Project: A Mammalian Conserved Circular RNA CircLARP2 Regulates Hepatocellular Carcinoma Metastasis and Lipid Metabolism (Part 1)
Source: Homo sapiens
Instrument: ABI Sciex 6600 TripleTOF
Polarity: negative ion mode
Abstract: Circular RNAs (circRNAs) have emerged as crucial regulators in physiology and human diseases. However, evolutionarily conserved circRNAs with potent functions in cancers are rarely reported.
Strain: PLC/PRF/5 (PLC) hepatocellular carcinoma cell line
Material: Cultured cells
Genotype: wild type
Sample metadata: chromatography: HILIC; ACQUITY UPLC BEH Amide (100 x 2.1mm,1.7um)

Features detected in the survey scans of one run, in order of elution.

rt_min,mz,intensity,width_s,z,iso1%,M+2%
4.98,560.336,3.7e5,12,1,27,-
4.98,628.324,1.3e5,13,1,40,-
5.01,622.307,1.1e5,12,1,41,-
5.25,570.849,1.1e5,89,-,-,-
5.43,459.329,2.1e5,10,1,39,-
5.91,624.427,1.3e5,10,1,44,-
5.98,443.249,4.9e5,14,1,32,10
5.98,650.443,3.5e5,14,1,39,-
5.98,572.855,1.0e5,109,-,-,-
6.07,583.379,5.6e5,11,1,39,36
6.07,506.363,1.7e5,9,1,28,-
6.07,436.879,1.5e5,192,-,-,-
6.12,306.920,2.5e5,149,-,-,-
6.12,374.908,1.5e5,137,-,-,-
6.12,1368.769,1.2e5,9,1,81,-
6.14,232.915,2.2e5,39,-,-,-
6.14,300.903,2.1e5,274,-,-,-
6.16,368.891,2.7e5,143,-,-,-
6.16,502.861,1.4e5,12,-,-,-
6.16,336.943,1.2e5,26,-,-,-
6.16,680.824,1.0e5,10,-,-,-
6.16,1394.743,1.0e5,6,1,77,-
6.16,686.842,1.0e5,10,-,-,-
6.17,452.925,4.6e5,75,1,12,-
6.17,576.865,3.5e5,12,-,-,-
6.17,420.908,3.1e5,21,-,-,-
6.17,520.912,2.6e5,27,-,-,-
6.17,488.896,2.2e5,71,-,-,-
6.17,1063.450,1.8e5,12,1,57,-
6.17,399.324,1.7e5,12,-,-,-
6.17,618.854,1.7e5,13,-,-,-
6.17,439.890,1.7e5,11,-,-,-
6.17,588.900,1.4e5,31,-,-,-
6.17,712.842,1.4e5,44,-,-,-
6.17,262.938,1.4e5,13,-,-,-
6.17,1137.456,1.3e5,7,-,-,-
6.17,504.868,1.3e5,106,-,-,-
6.17,290.935,1.3e5,10,-,-,-
6.17,524.851,1.2e5,14,-,-,-
6.17,396.893,1.1e5,12,-,-,-
6.17,718.858,1.1e5,10,-,-,-
6.17,317.952,1.0e5,22,-,-,-
6.19,203.060,6.3e5,15,-,-,-
6.19,508.878,4.9e5,11,-,-,-
6.19,1326.758,4.9e5,8,1,72,36
6.19,230.956,4.5e5,11,-,-,-
6.19,278.916,3.0e5,11,-,-,-
6.19,482.879,2.6e5,13,-,-,-
6.19,254.918,2.3e5,17,-,-,-
6.19,352.921,2.1e5,10,-,-,-
6.19,644.853,2.0e5,21,-,-,-
6.19,284.933,1.5e5,8,-,-,-
6.19,328.905,1.5e5,12,-,-,-
6.19,233.931,1.4e5,10,-,-,-
6.19,243.947,1.4e5,13,-,-,-
6.19,1131.438,1.3e5,11,-,-,-
6.19,209.927,1.1e5,10,-,-,-
6.19,246.937,1.1e5,7,-,-,-
6.19,316.898,1.0e5,23,-,-,-
6.21,372.305,1.0e6,11,-,-,-
6.21,256.956,5.9e5,11,-,-,-
6.21,582.883,3.8e5,11,-,-,-
6.21,414.891,2.6e5,22,-,-,-
6.21,650.870,2.3e5,12,-,-,-
6.21,550.866,2.2e5,18,-,-,-
6.21,285.909,1.9e5,10,-,-,-
6.21,377.274,1.7e5,11,-,-,-
6.21,570.849,1.4e5,15,-,-,-
6.21,536.374,1.3e5,9,-,-,-
6.21,434.873,1.3e5,11,-,-,-
6.21,305.918,1.3e5,14,-,-,-
6.21,638.837,1.3e5,12,-,-,-
6.21,311.203,1.2e5,13,-,-,-
6.21,592.839,1.2e5,8,-,-,-
6.21,492.900,1.2e5,23,-,-,-
6.21,346.903,1.1e5,7,-,-,-
6.21,323.222,1.1e5,7,-,-,-
6.21,765.474,1.0e5,22,-,-,-
6.21,350.925,1.0e5,56,-,-,-
6.23,265.149,8.2e5,11,1,14,-
6.23,384.937,6.9e5,91,1,12,-
6.23,514.895,6.0e5,13,-,-,-
6.23,226.966,5.5e5,12,1,12,10
6.23,336.328,2.7e5,9,-,-,-
6.23,249.979,2.6e5,12,-,-,-
6.23,204.957,2.3e5,12,-,-,-
6.23,217.112,2.0e5,10,-,-,-
6.23,371.902,1.9e5,11,-,-,-
6.23,311.935,1.9e5,12,-,-,-
6.23,365.886,1.6e5,11,-,-,-
6.23,303.914,1.5e5,10,-,-,-
6.23,995.463,1.5e5,13,1,71,-
6.23,255.234,1.4e5,7,-,-,-
6.23,351.014,1.4e5,14,-,-,-
6.23,433.873,1.3e5,12,-,-,-
6.23,530.869,1.3e5,13,-,-,-
6.23,256.996,1.3e5,18,-,-,-
6.23,221.155,1.3e5,11,-,-,-
6.23,322.905,1.2e5,13,-,-,-
6.23,260.917,1.2e5,11,-,-,-
6.23,624.870,1.0e5,12,-,-,-
6.25,933.493,7.6e5,13,1,59,-
6.25,1001.481,3.8e5,12,1,65,20
6.25,311.170,3.7e5,11,1,16,-
6.25,325.185,3.7e5,11,1,24,-
6.25,294.954,3.7e5,14,-,-,-
6.25,374.302,3.6e5,9,1,25,-
6.25,766.527,3.1e5,8,1,36,-
6.25,339.201,2.7e5,11,-,-,-
6.25,293.177,2.5e5,11,1,23,-
6.25,258.917,2.2e5,12,-,-,-
6.25,264.935,2.2e5,15,-,-,-
6.25,1069.468,2.1e5,12,1,67,-
6.25,332.923,1.9e5,13,-,-,-
6.25,225.898,1.8e5,11,-,-,-
6.25,556.884,1.7e5,33,-,-,-
6.25,254.927,1.7e5,26,-,-,-
6.25,239.904,1.4e5,12,-,-,-
6.25,379.923,1.4e5,16,-,-,-
6.25,297.154,1.3e5,11,-,-,-
6.25,210.950,1.2e5,13,-,-,-
6.25,562.389,1.1e5,11,-,-,-
6.25,468.899,1.1e5,16,-,-,-
6.25,288.954,1.1e5,24,-,-,-
6.26,481.211,5.8e5,8,1,27,-
6.26,549.199,4.8e5,9,1,25,-
6.26,691.506,4.7e5,10,1,49,-
6.26,555.216,3.3e5,5,1,33,-
6.26,362.942,2.9e5,19,-,-,-
6.26,373.308,2.4e5,10,-,-,-
6.26,400.911,1.5e5,15,-,-,-
6.26,282.937,1.3e5,12,-,-,-
6.26,268.955,1.3e5,11,-,-,-
6.26,343.996,1.2e5,16,-,-,-
6.26,753.162,1.2e5,4,-,-,-
6.26,402.886,1.2e5,11,-,-,-
6.26,226.928,1.1e5,8,-,-,-
6.26,280.939,1.1e5,12,-,-,-
6.26,207.931,1.1e5,10,-,-,-
6.26,292.988,9.8e4,18,-,-,-
6.28,419.241,6.5e5,8,1,20,-
6.28,617.187,3.8e5,8,1,25,-
6.28,487.228,3.6e5,8,-,-,-
6.28,474.194,2.9e5,10,1,24,-
6.28,341.224,2.8e5,7,-,-,-
6.28,474.364,2.6e5,8,1,38,-
6.28,543.182,2.4e5,9,1,33,-
6.28,445.240,2.4e5,7,-,-,-
6.28,685.174,2.3e5,5,-,-,-
6.28,329.271,1.8e5,9,-,-,-
6.28,611.170,1.7e5,10,-,-,-
6.28,679.158,1.7e5,9,-,-,-
6.28,623.204,1.6e5,7,-,-,-
6.28,397.246,1.5e5,7,-,-,-
6.28,631.484,1.3e5,9,-,-,-
6.28,403.195,1.1e5,8,-,-,-
6.28,465.234,1.1e5,4,-,-,-
6.28,409.211,1.1e5,6,-,-,-
6.28,691.192,1.0e5,7,-,-,-
6.30,791.490,8.2e5,23,1,56,25
6.30,589.520,4.3e5,7,1,43,-
6.30,657.508,2.6e5,7,1,52,-
6.30,725.495,2.3e5,6,1,43,-
6.30,787.466,2.2e5,8,1,52,-
6.30,855.453,1.7e5,8,-,-,-
6.32,383.191,3.1e5,9,1,25,-
6.32,719.478,2.4e5,7,1,48,-
6.32,368.243,1.3e5,8,-,-,-
6.32,963.763,1.1e5,5,-,-,-
6.32,895.774,1.1e5,5,-,-,-
6.32,712.461,1.0e5,5,-,-,-
6.34,651.491,2.7e5,7,1,46,-
6.34,231.932,2.6e5,17,-,-,-
6.34,1123.678,1.9e5,10,1,62,29
6.34,238.932,1.8e5,121,-,-,-
6.34,859.478,1.3e5,24,-,-,-
6.43,806.559,1.4e5,9,1,58,-
6.45,1352.774,4.5e5,10,1,75,33
6.50,694.469,1.8e5,11,1,42,-
6.50,792.543,1.3e5,12,1,54,-
6.50,650.870,1.1e5,66,-,-,-
6.52,644.854,1.2e5,67,-,-,-
6.53,717.522,8.0e5,10,1,46,10
6.53,712.842,9.8e4,41,-,-,-
6.55,657.501,1.9e5,10,1,38,-
6.55,785.509,1.9e5,9,1,45,-
6.55,504.867,1.2e5,69,-,-,-
6.57,913.588,1.2e5,7,1,61,-
6.59,1149.695,1.4e5,9,1,65,40
6.59,841.506,1.4e5,23,1,57,-
6.59,717.475,1.3e5,21,1,50,-
6.59,978.598,1.2e5,6,-,-,-
6.59,766.528,9.6e4,9,1,44,-
6.61,961.609,5.5e5,7,1,62,25
6.61,951.580,4.8e5,9,1,63,46
6.61,576.866,1.7e5,68,-,-,-
6.61,1141.636,1.0e5,9,1,53,-
6.66,903.467,2.6e5,8,2,91,-
6.66,505.335,1.9e5,9,1,38,-
6.66,459.329,1.3e5,9,1,23,-
